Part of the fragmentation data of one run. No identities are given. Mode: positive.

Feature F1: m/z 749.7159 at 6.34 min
strong (>30%): 184.073 361.273
medium (5-30%): 136.075 185.077 249.159 250.167 277.152 348.193 362.286 387.290 389.309 392.293 605.546 606.554 611.540 612.544 746.599 747.605 749.721
weak (<5%): 107.086 164.010 307.301 356.223 363.287 364.262 390.277 390.304 393.296 419.219 466.343 518.297 563.531 607.560 613.548 671.421 746.509

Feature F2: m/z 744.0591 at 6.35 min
strong (>30%): 184.073 603.530 605.548
medium (5-30%): 86.095 308.290 339.289 457.267 601.513 602.522 604.537 606.551
weak (<5%): 104.107 161.088 185.076 242.147 277.155 340.291 360.192 386.177 470.764 518.289 558.315 570.318 635.877 637.800 645.327 669.344 669.843 672.403 684.806 707.719

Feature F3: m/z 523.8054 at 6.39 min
strong (>30%): 184.072 339.287
medium (5-30%): 81.072 95.081 109.103 113.062 120.953 123.113 131.080 135.121 145.065 181.126 193.083 209.077 219.132 265.111 265.265 279.153 294.144 311.017 316.130 337.270 340.296 342.308 361.273 385.277 414.279 420.324 421.278 434.110 448.184 481.222 482.233 504.355 511.232 522.253

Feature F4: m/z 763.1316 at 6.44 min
strong (>30%): 184.073 577.520
medium (5-30%): 101.072 185.078 187.142 215.140 274.094 343.200 352.217 361.267 366.141 520.511 521.513 578.526 579.529 619.608 724.369 760.583 761.576
weak (<5%): 91.054 140.033 239.237 257.122 292.098 367.208 498.285 565.833 586.738 594.078 606.136 672.302 682.580 688.362 688.921 710.835 761.389

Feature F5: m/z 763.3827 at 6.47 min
strong (>30%): 184.074 760.583
medium (5-30%): 138.053 185.076 187.146 256.081 264.268 274.091 339.289 366.135 415.212 437.198 520.508 522.248 575.510 577.520 578.517 579.527 619.381 682.546 744.382 760.640 761.590
weak (<5%): 136.075 204.086 215.138 343.199 414.276 521.511 586.719 605.420 705.351 709.842 710.106 752.363 759.604

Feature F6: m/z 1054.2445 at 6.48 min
strong (>30%): 358.171
medium (5-30%): 359.170 361.274 454.298 471.256 502.284 520.334 521.345 565.306 645.287 878.168 1016.058 1037.100 1043.938 1054.252
weak (<5%): 247.111 330.180 361.242 423.211 480.312 482.402 503.296 512.195 519.267 524.265 536.321 542.323 547.243 551.295 584.322 585.357 641.294 680.271 802.110 892.486 985.944

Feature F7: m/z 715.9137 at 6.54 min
strong (>30%): 184.075 339.284 577.518 715.910
medium (5-30%): 121.101 155.066 189.098 200.104 204.108 207.138 283.155 337.271 338.269 340.291 356.291 358.176 371.724 372.169 378.268 381.135 381.178 383.161 403.251 439.224 454.278 467.321 567.192 575.511 575.566 576.523 578.518 580.345 617.852 667.879 686.909 688.866

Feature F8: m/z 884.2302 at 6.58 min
strong (>30%): 358.169 627.530
medium (5-30%): 237.099 269.222 276.139 341.147 341.304 359.174 395.316 454.226 542.317 566.325 603.528 604.540 605.556 625.517 626.526 628.530 629.568 703.313 716.887
weak (<5%): 104.104 123.080 171.074 201.089 261.129 339.294 342.142 421.279 472.268 520.350 668.380 706.384 805.419 827.011 860.942

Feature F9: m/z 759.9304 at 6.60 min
strong (>30%): 184.073
medium (5-30%): 185.078 204.085 264.265 265.244 274.091 275.093 337.271 339.292 366.140 420.324 520.511 521.513 577.516 578.520 616.564 617.586 618.580
weak (<5%): 168.063 184.158 313.267 338.268 365.314 367.154 470.766 579.863 607.820 657.246 755.423 757.958

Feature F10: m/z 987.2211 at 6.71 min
strong (>30%): 358.171
medium (5-30%): 112.047 204.090 341.138 359.176 471.258 496.343 627.519 666.638 967.987
weak (<5%): 177.083 184.069 318.164 332.203 336.290 441.229 454.321 462.306 506.359 528.316 571.291 571.362 574.313 585.337 593.365 606.555 653.551 667.643 682.037 731.266 834.450 853.765 897.550 961.761 973.632 985.607

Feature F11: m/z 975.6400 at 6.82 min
strong (>30%): 496.339 630.616
medium (5-30%): 264.270 265.270 497.341 612.602 631.618 632.631 954.725 955.725
weak (<5%): 184.072 252.268 282.279 478.324 518.319 613.608 633.633 956.725

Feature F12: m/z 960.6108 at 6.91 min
strong (>30%): 339.287 480.307
medium (5-30%): 340.291 462.297 463.300 481.310 482.311 482.359
weak (<5%): 419.255

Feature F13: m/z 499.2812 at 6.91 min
strong (>30%): 459.248
medium (5-30%): 184.073 339.287 361.269 441.236 457.205 460.241 475.214 476.218 496.340
weak (<5%): 176.990 340.289

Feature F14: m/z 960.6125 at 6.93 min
strong (>30%): 339.288 480.307 482.359
medium (5-30%): 340.293 462.296 463.303 481.310 483.362 522.353
weak (<5%): 104.106 419.255 484.364

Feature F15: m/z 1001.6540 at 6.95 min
strong (>30%): 482.359 522.353
medium (5-30%): 104.107 184.074 483.362 523.356 524.362

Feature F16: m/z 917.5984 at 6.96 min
strong (>30%): 339.287 438.296 480.305 480.340 482.359
medium (5-30%): 104.107 340.288 439.299 462.293 481.312 481.341 483.365 522.354 544.344 655.568
weak (<5%): 184.074 211.150 284.295 463.296 481.264 504.339 523.357 545.334 656.572

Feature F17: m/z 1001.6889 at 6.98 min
strong (>30%): 480.342 522.352
medium (5-30%): 104.108 184.073 481.348 482.355 523.361 544.333 1001.689
weak (<5%): 438.296 483.358 504.343 524.358 625.448

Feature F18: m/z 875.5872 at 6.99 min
strong (>30%): 184.072 438.296
medium (5-30%): 104.108 181.092 184.167 438.338 439.301 480.343 481.346 502.325 503.341 544.333 602.280
weak (<5%): 123.085 185.078 244.121 251.156 266.280 284.193 296.098 302.300 341.221 364.170 426.326 435.193 457.261 477.955 522.381 538.278 553.312 603.553 691.657 697.894 703.866 784.969 793.675

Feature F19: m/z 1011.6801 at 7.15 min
strong (>30%): 548.372
medium (5-30%): 86.099 247.106 506.355 508.373 549.369 759.553
weak (<5%): 142.095 202.081 249.156 258.148 274.119 326.183 343.166 354.216 361.289 379.159 464.310 507.363 510.386 523.237 530.352 545.265 548.188 550.380 553.336 577.374 627.525 646.316 658.801 742.573 763.361 806.557 824.567 906.569 994.226

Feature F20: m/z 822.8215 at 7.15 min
strong (>30%): 184.074
medium (5-30%): 185.082 204.086 604.368 820.607
weak (<5%): 274.087 406.177 420.302 464.306 510.375 517.781 649.514 673.588 703.950 718.466 797.741 817.099

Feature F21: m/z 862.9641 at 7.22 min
strong (>30%): 601.513 603.532 604.533 605.550
medium (5-30%): 157.131 184.073 219.134 270.225 376.196 452.311 464.315 465.318 520.506 521.500 522.506 599.491 600.509 602.512 606.548 799.998 860.565
weak (<5%): 124.083 173.087 173.136 264.276 266.275 319.265 357.187 375.208 459.220 477.311 491.234 575.267 719.461 844.620 860.042

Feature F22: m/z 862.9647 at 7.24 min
strong (>30%): 520.507 603.529 604.533 605.546
medium (5-30%): 159.092 184.066 201.136 339.300 375.184 489.277 519.334 521.501 540.530 599.492 600.514 601.527 602.520 606.547 799.107 829.419 833.835 844.607 858.719 859.539
weak (<5%): 385.169 386.324 464.332 502.284 632.673 701.342 740.899 767.465 794.466 810.511 811.819 860.545

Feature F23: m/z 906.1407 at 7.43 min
strong (>30%): 627.533 906.147
medium (5-30%): 81.062 173.134 181.057 184.072 204.089 222.086 232.135 274.108 283.014 288.151 341.300 342.410 482.325 531.234 531.324 572.326 589.292 605.551 626.523 628.529 629.547 630.564 631.552 647.500 650.507 694.373 701.962 729.547 828.624 844.826 902.685 903.698 904.469
weak (<5%): 249.121

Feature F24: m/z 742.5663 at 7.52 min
strong (>30%): 184.072
medium (5-30%): 601.519 603.531 605.545
weak (<5%): 602.521

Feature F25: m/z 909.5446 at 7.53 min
strong (>30%): 184.073 283.019 627.527 628.534 629.541 906.460 906.818 909.547
medium (5-30%): 86.098 185.124 211.094 287.134 355.284 358.175 363.289 386.207 405.816 410.139 433.285 457.779 575.248 605.557 616.294 630.544 649.511 651.519 661.018 723.320 768.100 804.703 814.115 856.786 905.803 906.140 907.131 907.562

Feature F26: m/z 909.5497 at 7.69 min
strong (>30%): 184.074 283.018 629.545 909.540
medium (5-30%): 104.105 121.102 129.101 185.077 235.128 283.172 284.027 337.280 340.302 345.159 358.162 443.248 496.272 530.619 605.545 627.514 627.552 628.528 630.549 632.557 647.510 649.526 651.521 651.559 653.549 716.464 748.557 824.201 906.506 906.738 907.515 907.732

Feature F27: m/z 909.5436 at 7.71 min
strong (>30%): 184.073 283.018 909.549
medium (5-30%): 120.080 136.075 137.067 159.096 221.089 261.035 283.165 284.016 285.129 294.320 354.321 361.266 414.150 445.258 507.318 508.372 577.502 584.368 627.531 628.536 628.838 629.544 630.548 649.514 652.530 653.545 716.980 717.465 774.489 906.722 906.791 907.698 907.744

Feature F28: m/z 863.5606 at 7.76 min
strong (>30%): 184.073 603.531 604.536 605.547
medium (5-30%): 263.229 339.287 601.517 602.522 606.549
weak (<5%): 86.097 95.093 146.987 149.129 166.175 171.111 213.100 265.250 314.276 416.383 521.513 540.530 541.523 732.582 804.424 860.627

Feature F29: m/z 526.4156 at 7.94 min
strong (>30%): 255.233 312.288
medium (5-30%): 102.088 103.094 123.117 124.995 133.085 137.059 164.005 184.071 256.228 283.275 313.295 354.286 526.412
weak (<5%): 86.095 89.058 97.063 104.109 111.076 118.085 123.043 131.070 136.071 143.085 159.079 173.096 210.087 211.205 234.179 273.266 287.142 301.143 307.132 314.299 338.305

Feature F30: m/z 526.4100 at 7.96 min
strong (>30%): 255.231 312.288
medium (5-30%): 102.092 313.293 526.407
weak (<5%): 109.097 123.119 124.118 128.105 184.070 256.230 313.332

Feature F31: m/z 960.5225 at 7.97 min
strong (>30%): 237.124
medium (5-30%): 120.077 204.080 238.123 274.090 352.176 415.250 423.232 433.163 447.193 504.161 529.223 555.254 587.210 594.274 683.309 686.335 732.376 742.386 742.575 783.378 813.447 842.453 843.456 845.633 872.146 881.446 889.996 890.477 890.996 930.505 930.837 944.176 956.038 957.632 960.528

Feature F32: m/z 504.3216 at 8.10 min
strong (>30%): 319.108 375.171
medium (5-30%): 99.046 263.045 264.052 320.114 376.173 431.229 487.291
weak (<5%): 123.122 132.106 185.137 223.158 361.282 432.247 449.247 452.299

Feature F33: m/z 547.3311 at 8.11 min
strong (>30%): 319.107 375.171 431.235
medium (5-30%): 263.052 376.177 377.174 432.236 487.300
weak (<5%): 184.070 319.188

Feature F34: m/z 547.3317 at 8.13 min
strong (>30%): 319.110 375.170
medium (5-30%): 184.072 263.046 320.115 376.173 431.235 487.290
weak (<5%): 432.251

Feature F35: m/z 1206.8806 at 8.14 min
strong (>30%): 184.075 720.589 721.591
medium (5-30%): 718.569 719.594 722.591 724.536 725.528 810.602
weak (<5%): 214.151 284.291 462.112 528.193 587.535 613.538 657.216 705.619 746.583 760.566 762.604 774.628 789.605 811.580 819.636 826.679 846.618 878.694 910.577 915.833

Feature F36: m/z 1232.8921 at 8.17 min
strong (>30%): 746.601 747.609
medium (5-30%): 184.074 184.102 361.269 366.149 387.294 603.525 724.531 742.572 744.577 745.587 746.694 748.615 749.617 750.541 769.594 788.634 789.613
weak (<5%): 204.086 316.197 364.254 528.199 604.543 604.650 605.548 702.559 721.589 732.549 733.573 746.491 747.746 749.527 786.596 814.546 1219.180

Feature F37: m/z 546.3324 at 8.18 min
strong (>30%): 319.108 375.170
medium (5-30%): 263.047 320.108 372.364 376.173 431.234 432.238 487.294
weak (<5%): 390.370

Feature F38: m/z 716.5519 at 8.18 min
strong (>30%): 184.073
medium (5-30%): 577.515
weak (<5%): 575.497 578.526

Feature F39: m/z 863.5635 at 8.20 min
strong (>30%): 184.074 603.536 604.540
medium (5-30%): 185.074 267.270 601.520 602.518 605.546
weak (<5%): 83.080 121.100 131.083 149.133 186.074 191.107 261.144 262.042 279.269 284.015 313.271 337.271 341.303 451.236 487.318 488.294 488.501 518.226 520.459 721.660 820.083 860.520 860.631 861.607

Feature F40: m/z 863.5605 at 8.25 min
strong (>30%): 184.074 603.531 604.537 605.547
medium (5-30%): 91.052 98.069 179.108 233.126 264.272 265.256 330.283 428.764 520.465 601.522 602.523 606.550 746.518 861.584
weak (<5%): 109.100 137.137 186.069 217.198 249.251 258.147 283.289 311.173 314.275 321.271 376.229 394.208 439.237 459.202 535.263 630.878 648.393 847.216

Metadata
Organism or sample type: Homo sapiens
MS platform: maXis
Preparation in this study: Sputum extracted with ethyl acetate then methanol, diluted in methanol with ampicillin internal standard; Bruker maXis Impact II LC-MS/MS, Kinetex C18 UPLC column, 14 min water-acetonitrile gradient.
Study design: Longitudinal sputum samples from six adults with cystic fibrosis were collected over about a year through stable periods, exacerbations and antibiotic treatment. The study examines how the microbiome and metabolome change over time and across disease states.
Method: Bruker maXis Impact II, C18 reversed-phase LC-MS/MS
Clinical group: cystic fibrosis
Material: sputum
Extract: ethyl acetate and methanol
Data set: Longitudinal CF Sputum Samples
Keywords: Cystic Fibrosis
